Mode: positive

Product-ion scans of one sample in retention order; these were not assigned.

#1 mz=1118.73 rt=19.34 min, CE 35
434.97 25; 647.36 14; 920.73 10;
1038.54 100

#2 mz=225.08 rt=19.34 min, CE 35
207.06 100

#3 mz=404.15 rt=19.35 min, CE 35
126.99 14; 149.13 26; 174.41 90;
195.23 55; 225.26 21; 344.24 36;
348.36 11; 354.14 30; 361.92 22;
367.15 32; 368.12 49; 368.86 43;
375.34 36; 376.52 12; 385.86 25;
387.13 74; 387.74 60; 390.09 37;
391.63 100; 396.30 71

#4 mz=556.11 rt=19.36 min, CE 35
162.19 4; 409.98 100

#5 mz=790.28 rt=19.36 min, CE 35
225.34 3; 271.14 14; 311.26 17;
369.02 13; 474.14 22; 476.04 5;
484.17 6; 492.11 36; 517.77 25;
532.19 5; 603.05 5; 628.44 30;
642.38 15; 645.57 14; 659.24 24;
662.46 5; 731.24 24; 735.79 5;
737.49 24; 749.87 16; 765.51 26;
772.12 36; 773.79 100

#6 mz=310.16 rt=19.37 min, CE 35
251.10 100

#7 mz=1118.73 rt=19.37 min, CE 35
683.77 45; 957.05 100; 1102.25 77

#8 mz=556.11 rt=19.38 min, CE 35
162.04 4; 410.03 100

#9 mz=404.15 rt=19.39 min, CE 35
128.20 8; 140.04 5; 152.15 19;
166.13 7; 194.91 18; 225.08 19;
273.12 5; 285.25 6; 300.93 29;
317.43 4; 319.89 7; 360.02 7;
386.15 100

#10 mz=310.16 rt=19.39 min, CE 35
251.14 100

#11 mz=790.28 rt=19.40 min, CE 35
260.84 10; 379.65 17; 397.64 22;
499.00 25; 524.45 12; 526.75 21;
534.65 29; 546.39 14; 552.53 12;
578.25 9; 608.47 71; 610.24 28;
627.82 11; 669.51 77; 684.12 22;
700.83 11; 733.41 92; 738.42 33;
740.20 22; 768.41 100; 771.99 31;
773.41 60

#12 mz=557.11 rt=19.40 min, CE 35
162.12 5; 410.00 33; 411.02 100;
470.10 2; 514.44 3

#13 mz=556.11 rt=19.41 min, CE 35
162.17 3; 410.00 100

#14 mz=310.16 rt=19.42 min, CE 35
251.10 100

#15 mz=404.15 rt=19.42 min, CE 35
195.05 10; 207.33 58; 225.03 81;
241.05 10; 241.67 11; 266.33 71;
268.89 10; 271.14 48; 273.91 11;
275.24 10; 284.83 18; 314.87 20;
359.49 8; 368.47 12; 369.21 13;
372.37 43; 376.09 100; 386.17 73;
388.32 16; 388.99 10; 390.18 17

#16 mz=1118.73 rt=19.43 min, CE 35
1053.97 100

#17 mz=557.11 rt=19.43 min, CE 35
162.09 3; 409.94 32; 411.07 100;
513.75 4; 544.75 5

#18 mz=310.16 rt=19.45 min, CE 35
251.08 100

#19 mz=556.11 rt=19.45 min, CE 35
162.09 3; 410.00 100

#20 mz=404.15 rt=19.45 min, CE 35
206.84 27; 224.99 100; 229.21 14;
241.85 58; 274.84 5; 283.29 12;
285.35 18; 289.17 14; 291.33 8;
324.21 10; 340.78 83; 359.99 49;
360.99 28; 361.94 20; 372.05 11;
374.31 33; 376.60 43; 378.54 16;
386.13 25; 389.59 50

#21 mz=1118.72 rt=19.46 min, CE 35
487.48 100; 584.21 69; 811.66 36;
913.59 48; 962.38 45; 1011.73 44

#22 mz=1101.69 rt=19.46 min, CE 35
339.20 5; 391.25 3; 485.29 17;
486.21 5; 504.36 5; 598.42 3;
607.26 9; 619.25 3; 632.34 3;
647.31 27; 665.31 100; 834.36 2;
859.29 2; 875.32 2; 891.37 8;
892.45 5; 970.47 8; 988.50 5;
1043.45 16; 1083.63 29

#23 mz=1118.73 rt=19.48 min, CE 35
510.67 35; 665.96 21; 691.22 57;
789.72 21; 907.08 17; 979.26 12;
1056.04 100

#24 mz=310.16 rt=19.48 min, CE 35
251.13 100; 282.07 4

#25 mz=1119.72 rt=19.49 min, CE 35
962.39 72; 981.31 25; 1059.45 100

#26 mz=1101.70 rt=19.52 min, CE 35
339.21 6; 372.24 3; 391.38 4;
485.25 11; 486.26 9; 504.31 4;
514.27 2; 598.22 3; 607.40 10;
632.38 3; 647.23 28; 665.30 100;
745.31 3; 834.27 2; 859.49 2;
875.54 2; 891.38 6; 892.45 6;
970.54 4; 988.51 4; 1043.48 17;
1083.61 28

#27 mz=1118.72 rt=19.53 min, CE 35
590.36 31; 647.57 70; 877.76 100;
1045.05 25; 1056.80 39; 1075.58 75;
1085.46 23

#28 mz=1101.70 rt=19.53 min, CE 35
339.14 5; 357.40 3; 391.21 3;
485.27 20; 486.25 8; 504.09 5;
514.37 3; 536.29 4; 598.27 2;
607.30 12; 632.23 4; 647.19 30;
665.23 100; 712.40 2; 745.32 4;
859.37 2; 891.41 5; 892.29 5;
970.41 7; 988.38 5; 1042.81 3;
1043.48 22; 1073.40 3; 1083.57 25

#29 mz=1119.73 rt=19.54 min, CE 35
819.90 16; 892.44 24; 957.02 49;
1053.12 41; 1091.59 100

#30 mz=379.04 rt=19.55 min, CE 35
310.01 31; 310.98 100

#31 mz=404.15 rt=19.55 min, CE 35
139.34 6; 175.31 2; 180.12 2;
194.99 8; 207.24 28; 217.18 4;
225.14 100; 232.60 11; 241.04 9;
241.77 22; 309.06 7; 316.79 12;
335.83 3; 345.02 4; 359.16 18;
372.25 4; 376.09 18; 386.36 13;
388.10 3

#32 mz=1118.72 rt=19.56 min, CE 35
852.62 100; 989.13 94

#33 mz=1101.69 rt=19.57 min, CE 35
339.23 5; 372.27 2; 391.31 3;
485.34 19; 486.25 8; 504.30 4;
514.14 2; 536.26 2; 598.29 3;
607.28 10; 619.31 2; 632.37 3;
647.28 28; 665.30 100; 745.36 3;
873.63 2; 891.33 10; 892.26 8;
970.48 7; 988.53 4; 1043.54 22;
1073.50 3; 1083.08 2; 1083.69 28

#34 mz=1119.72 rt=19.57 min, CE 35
951.63 100; 956.76 37; 1044.03 65;
1045.55 65; 1056.27 47

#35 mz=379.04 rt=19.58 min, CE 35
310.00 29; 310.98 100

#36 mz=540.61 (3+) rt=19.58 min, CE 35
209.05 10; 288.05 7; 296.29 6;
308.19 14; 320.53 7; 327.18 7;
349.54 5; 376.37 14; 378.16 5;
393.00 14; 395.08 5; 412.27 11;
444.25 6; 453.65 31; 465.18 15;
472.03 5; 491.31 10; 495.32 28;
496.80 7; 510.17 10; 511.05 78;
522.31 35; 523.22 26; 524.40 4;
528.00 48; 531.74 28; 662.94 8;
736.44 100; 994.19 4

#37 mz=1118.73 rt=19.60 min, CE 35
648.55 32; 849.67 18; 890.68 49;
957.61 27; 960.57 100; 1029.65 20

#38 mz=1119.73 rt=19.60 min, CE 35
451.06 13; 555.34 24; 749.11 69;
819.52 14; 883.43 100; 962.75 50;
1101.58 44

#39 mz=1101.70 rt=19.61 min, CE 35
339.23 4; 357.23 2; 372.21 2;
485.32 16; 486.29 6; 504.29 4;
514.15 2; 607.31 8; 632.40 3;
647.22 28; 665.30 100; 745.20 3;
891.50 6; 892.53 5; 970.51 7;
988.41 4; 1043.44 18; 1083.53 31

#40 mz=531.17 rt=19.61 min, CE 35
175.05 20; 207.13 95; 291.14 2;
333.28 2; 351.08 29; 369.05 100
